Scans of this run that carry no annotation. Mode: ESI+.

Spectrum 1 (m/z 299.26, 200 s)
m/z|RA %
169.161|5
171.155|7
211.177|8
239.191|7
253.208|24
254.174|5
263.218|26
267.204|38
281.191|100
285.252|7

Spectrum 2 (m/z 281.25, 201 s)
m/z|RA %
123.138|5
137.124|4
169.141|4
207.191|4
221.180|10
223.137|6
235.195|20
245.189|20
263.158|100
263.820|4

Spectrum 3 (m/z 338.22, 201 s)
m/z|RA %
123.101|8
226.149|22
265.172|8
292.260|10
293.224|24
302.242|9
306.241|10
310.362|10
320.272|100
321.218|27

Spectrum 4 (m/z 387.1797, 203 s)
m/z|RA %
97.017|4
105.043|100
119.027|8
127.012|15
187.153|4
233.062|5
263.088|14
265.077|8
281.072|41
369.189|6

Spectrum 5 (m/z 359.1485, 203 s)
m/z|RA %
91.060|28
97.044|12
105.050|6
127.030|30
145.045|19
231.068|9
249.092|31
251.098|100
267.077|49
341.190|40

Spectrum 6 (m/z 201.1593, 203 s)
m/z|RA %
58.080|7
74.102|100
123.130|11
138.132|64
156.156|40
168.178|29
171.117|40
173.142|16
183.135|38
184.121|18

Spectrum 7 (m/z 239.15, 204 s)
m/z|RA %
89.079|27
133.064|100
151.081|10
177.084|31
179.111|5
181.165|6
193.176|6
195.129|9
203.125|7
221.128|46

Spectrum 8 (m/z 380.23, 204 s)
m/z|RA %
99.129|8
123.164|11
268.164|20
334.299|9
335.229|32
345.193|17
348.370|7
362.259|100
363.202|29
371.187|10

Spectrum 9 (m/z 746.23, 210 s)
m/z|RA %
184.078|20
370.307|39
371.289|42
679.500|89
710.660|15
711.509|45
714.391|33
727.722|23
728.574|100
729.515|85

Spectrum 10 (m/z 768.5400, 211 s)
m/z|RA %
374.347|3
376.383|44
392.295|14
393.289|52
732.627|4
750.527|12
751.579|100

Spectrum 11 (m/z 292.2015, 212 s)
m/z|RA %
145.031|6
169.050|14
209.177|100
210.215|26
218.168|4
219.137|4
232.195|7
254.026|4
274.303|30
275.230|61

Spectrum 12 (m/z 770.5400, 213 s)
m/z|RA %
376.265|8
377.289|14
378.327|7
392.306|9
393.341|16
394.394|27
395.369|19
735.649|16
752.533|39
753.619|100

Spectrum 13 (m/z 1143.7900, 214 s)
m/z|RA %
536.695|22
581.382|31
682.557|43
804.055|17
930.710|17
1034.794|27
1090.956|15
1111.550|20
1116.315|21
1125.783|100

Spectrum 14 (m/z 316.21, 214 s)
m/z|RA %
102.123|69
123.130|14
176.146|12
184.235|13
216.118|100
255.259|5
260.156|9
281.216|8
298.235|20
299.183|38

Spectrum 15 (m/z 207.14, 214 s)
m/z|RA %
57.032|15
113.080|9
123.100|8
149.073|28
151.167|15
161.202|22
163.170|9
165.177|28
179.140|17
189.139|100

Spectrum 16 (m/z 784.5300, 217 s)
m/z|RA %
353.398|12
392.342|8
409.326|10
475.440|6
723.531|11
724.686|8
749.990|8
766.434|17
767.643|100
768.530|11

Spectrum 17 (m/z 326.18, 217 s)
m/z|RA %
133.050|18
133.086|100
177.076|6
177.112|13
221.102|35
221.138|10
243.089|4
309.154|24

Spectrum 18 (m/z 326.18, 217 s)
m/z|RA %
89.065|4
133.051|16
177.100|5
221.108|29
308.358|19
309.158|100

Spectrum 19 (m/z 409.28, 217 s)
m/z|RA %
174.138|5
292.197|14
293.220|22
308.202|5
309.167|14
333.228|8
361.305|5
373.270|6
391.276|64
392.260|100

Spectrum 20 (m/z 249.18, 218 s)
m/z|RA %
127.100|13
135.044|17
149.070|40
175.100|23
179.146|9
189.166|13
193.103|13
203.123|17
221.119|21
231.139|100

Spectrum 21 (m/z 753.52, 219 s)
m/z|RA %
376.260|64
377.263|100
378.266|60

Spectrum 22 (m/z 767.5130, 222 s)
m/z|RA %
308.227|3
374.272|11
376.291|10
392.244|100
749.616|9
750.549|5

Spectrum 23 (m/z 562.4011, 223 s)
m/z|RA %
171.174|100
187.149|47
376.271|44
392.236|7
545.381|8

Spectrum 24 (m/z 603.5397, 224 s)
m/z|RA %
171.153|36
227.212|19
228.162|49
265.290|37
376.300|28
529.416|16
543.447|26
585.544|51
586.441|100
594.832|19

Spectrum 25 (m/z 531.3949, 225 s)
m/z|RA %
156.163|100
171.171|13
255.158|6
376.307|74
399.252|10
443.258|7
457.301|13
471.344|24
513.370|17
522.771|12

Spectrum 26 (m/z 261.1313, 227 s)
m/z|RA %
135.159|9
185.158|9
201.197|15
203.198|19
205.194|14
215.195|39
217.208|9
219.213|17
233.088|23
243.169|100

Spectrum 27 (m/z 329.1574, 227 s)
m/z|RA %
123.037|14
137.052|27
139.059|11
181.178|17
183.108|32
195.082|16
197.087|55
253.109|12
255.145|100
269.198|19

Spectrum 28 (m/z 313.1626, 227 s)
m/z|RA %
123.042|18
137.057|6
138.065|12
181.084|100
183.063|55
195.099|15
197.079|7
255.120|15
283.115|5
313.162|94

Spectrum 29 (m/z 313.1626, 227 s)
m/z|RA %
123.066|21
137.064|19
181.095|100
183.070|33
195.129|47
197.105|18
239.156|21
253.202|15
255.142|56
295.230|22

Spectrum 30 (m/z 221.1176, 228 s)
m/z|RA %
99.021|46
123.145|5
149.086|13
161.091|11
163.060|14
165.074|100
175.102|12
179.216|14
193.211|19
203.105|86

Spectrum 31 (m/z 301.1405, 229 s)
m/z|RA %
139.090|30
211.158|34
213.140|80
219.125|58
227.257|29
243.137|26
245.025|70
265.240|26
283.241|100
284.126|35

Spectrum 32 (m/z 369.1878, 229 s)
m/z|RA %
177.041|17
181.084|17
182.998|17
197.082|27
235.100|30
237.087|56
287.095|31
295.141|77
309.166|100
351.227|17

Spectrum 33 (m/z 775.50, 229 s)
m/z|RA %
398.241|57
399.245|100
400.248|52

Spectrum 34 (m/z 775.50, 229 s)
m/z|RA %
398.306|59
399.287|100
400.243|57

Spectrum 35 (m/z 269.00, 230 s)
m/z|RA %
104.992|100
181.084|5
186.996|17

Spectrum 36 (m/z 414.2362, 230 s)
m/z|RA %
281.204|43
295.168|29
339.254|29
353.270|50
354.292|38
355.368|24
356.241|39
357.254|25
396.308|55
397.266|100

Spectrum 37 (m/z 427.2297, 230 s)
m/z|RA %
195.149|34
235.129|68
255.162|50
279.177|22
293.227|28
295.182|59
345.181|25
353.266|79
367.308|100
410.258|26

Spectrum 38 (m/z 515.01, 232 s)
m/z|RA %
104.992|25
186.995|100
268.998|80

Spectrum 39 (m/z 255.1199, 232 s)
m/z|RA %
123.039|56
137.056|34
138.098|12
173.022|8
181.082|100
187.030|14
195.102|30
197.033|13
209.131|6
237.153|49

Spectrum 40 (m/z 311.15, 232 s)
m/z|RA %
123.042|27
181.084|34
193.084|11
221.115|8
223.131|8
237.110|24
251.125|15
253.104|11
253.141|22
311.147|100

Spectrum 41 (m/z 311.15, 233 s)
m/z|RA %
123.049|34
179.082|29
181.049|71
193.061|27
195.129|21
223.141|32
237.119|69
251.168|100
253.156|46
293.214|65

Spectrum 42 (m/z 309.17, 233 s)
m/z|RA %
123.042|3
164.921|8
166.916|6
193.084|7
221.116|10
235.131|6
251.089|3
251.126|6
253.143|5
309.168|100

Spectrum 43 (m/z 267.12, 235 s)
m/z|RA %
123.108|18
153.075|16
179.071|27
193.093|56
197.084|41
207.108|19
209.137|65
221.132|14
231.184|19
249.177|100

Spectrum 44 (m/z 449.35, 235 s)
m/z|RA %
164.920|4
306.852|17
376.259|100
449.350|25

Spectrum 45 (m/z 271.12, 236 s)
m/z|RA %
123.013|14
125.125|13
137.124|24
139.117|50
156.200|14
183.216|15
197.088|100
211.171|14
253.189|39
254.268|20

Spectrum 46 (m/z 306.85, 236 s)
m/z|RA %
164.921|100
306.851|20

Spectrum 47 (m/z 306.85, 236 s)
m/z|RA %
123.041|14
193.116|25
225.104|13
233.164|13
247.262|54
249.168|48
251.174|18
261.301|16
288.277|25
289.280|100

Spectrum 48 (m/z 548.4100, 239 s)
m/z|RA %
154.121|3
171.166|100
172.145|69
173.150|69
376.300|29
377.277|28

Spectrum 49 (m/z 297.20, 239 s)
m/z|RA %
151.073|6
165.088|14
181.084|4
195.099|76
196.097|4
227.125|83
279.232|4
297.203|100

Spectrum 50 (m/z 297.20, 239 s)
m/z|RA %
179.148|8
181.044|5
195.049|16
196.123|15
227.076|100
237.162|5
239.193|4
253.181|5
261.223|5
279.197|41

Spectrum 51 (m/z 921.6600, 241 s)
m/z|RA %
608.715|41
649.585|57
751.579|81
789.682|48
791.691|64
793.335|48
884.085|49
895.113|42
897.721|67
903.789|100

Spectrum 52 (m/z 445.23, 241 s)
m/z|RA %
137.057|26
181.083|58
195.099|87
239.126|48
253.141|91
311.183|31
313.162|49
313.198|33
371.206|100
385.256|48

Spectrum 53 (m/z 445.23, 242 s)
m/z|RA %
181.160|32
195.117|75
253.159|60
311.194|41
313.223|75
371.229|100
385.279|74
427.213|45
429.195|62
436.798|38

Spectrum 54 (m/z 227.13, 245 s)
m/z|RA %
139.133|6
153.114|8
163.151|9
165.194|9
167.066|10
169.037|80
181.148|12
191.147|22
209.115|100
210.155|8

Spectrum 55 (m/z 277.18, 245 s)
m/z|RA %
149.060|3
165.055|7
193.122|2
201.127|2
221.117|52
235.170|5
246.972|17
247.974|6
248.950|2
277.177|100

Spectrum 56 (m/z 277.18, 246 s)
m/z|RA %
137.076|5
165.148|5
203.138|14
217.089|8
219.107|7
221.139|100
231.089|9
235.175|9
259.202|63
260.243|6

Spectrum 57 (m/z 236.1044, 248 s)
m/z|RA %
114.115|5
159.118|35
160.180|4
167.179|4
173.122|4
178.204|4
180.171|4
218.106|55
219.125|100
221.169|3

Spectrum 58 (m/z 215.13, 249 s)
m/z|RA %
116.043|11
123.159|54
141.160|11
156.195|19
157.181|10
169.163|18
181.144|11
187.157|35
197.106|100
198.113|13

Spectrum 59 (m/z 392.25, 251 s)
m/z|RA %
308.197|100
374.244|49
392.254|50

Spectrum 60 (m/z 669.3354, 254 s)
m/z|RA %
277.232|4
295.354|70
340.039|31
650.995|8
652.227|100

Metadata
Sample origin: Homo sapiens
Mass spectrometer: LTQ Orbitrap Velos
Run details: time: 48 h; method: lipidomics, positive mode, HSS T3 column, LTQ Orbitrap Velos; extract: MPLEx chloroform phase (lipids); treatment: icMERS-CoV infection; material: primary human microvascular endothelial cells
Project: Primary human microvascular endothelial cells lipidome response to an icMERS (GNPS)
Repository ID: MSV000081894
